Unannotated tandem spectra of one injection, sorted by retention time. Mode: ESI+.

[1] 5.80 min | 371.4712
m/z	Relative intensity
129.1582	100
147.1284	49
259.2923	36
241.2996	21
209.1721	17
353.2002	12
355.1267	12
341.2651	7
354.2111	5
133.1169	5

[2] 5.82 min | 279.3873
m/z	Relative intensity
149.1101	100
219.1008	87
205.1848	41
201.0943	5
261.2601	4
251.1173	3
242.9922	3
191.1168	3
166.9605	2

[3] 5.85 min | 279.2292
m/z	Relative intensity
149.1309	100
219.0989	53
205.1607	39
201.1013	15
261.2766	10
219.2657	8
243.2398	8
223.1477	3
167.0890	3
242.2110	3

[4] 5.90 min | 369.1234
m/z	Relative intensity
263.1925	100
351.2654	77
337.1770	54
235.1942	52
199.1852	51
201.2106	35
217.2012	34
281.2200	34
175.0531	28
150.1481	28

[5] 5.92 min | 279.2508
m/z	Relative intensity
149.1503	100
219.1168	78
205.1402	40
243.2070	19
261.0697	8
201.1290	6
225.1663	6
208.2107	4
223.2399	3

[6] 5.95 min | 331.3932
m/z	Relative intensity
313.2142	100
287.1779	63
151.1564	37
189.1871	37
285.1789	20
281.2064	16
255.1898	10
161.1637	5
207.1914	5
163.1913	4

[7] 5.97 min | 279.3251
m/z	Relative intensity
149.1361	100
219.0962	50
205.1333	46
244.2529	11
243.1794	10
167.1322	8
201.1412	6
169.1482	6
199.2105	5
261.0582	5

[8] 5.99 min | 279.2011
m/z	Relative intensity
149.1131	100
219.1273	58
243.1647	58
261.1568	20
205.0616	17
244.1814	8
197.2147	5
215.2011	5
191.1483	5
201.1730	3

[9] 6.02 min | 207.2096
m/z	Relative intensity
176.1332	100
177.1814	35
175.1481	25
176.9344	20
189.2207	16
190.2422	16
147.0228	12
183.0539	10

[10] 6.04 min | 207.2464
m/z	Relative intensity
148.1481	100
175.1789	80
189.1901	51
123.1304	44
192.2044	39
165.0545	27
177.0586	26
71.0858	19
179.1479	17

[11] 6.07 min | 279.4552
m/z	Relative intensity
149.1257	100
219.1196	93
205.1190	43
201.0709	15
191.0282	7
243.0846	6
175.2109	4
261.2158	3
161.2108	3
223.2560	3

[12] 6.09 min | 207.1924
m/z	Relative intensity
176.2017	100
177.1739	61
175.1903	55
147.1794	21
149.9920	8
192.2044	3

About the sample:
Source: Chlosyne lacinia
Preparation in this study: Freeze-dried samples extracted with MeOH:H2O 7:3 with hydrocortisone internal standard; C18 column, water/acetonitrile with 0.1% formic acid gradient; Bruker amaZon SL ion trap, positive mode.
Run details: method: positive mode, ion trap; extract: methanol:water 7:3; material: feces
Dataset: C.lacinia e T. diversifolia
Tags: LC-MS, Chlosyne lacinia, Tithonia diversifolia
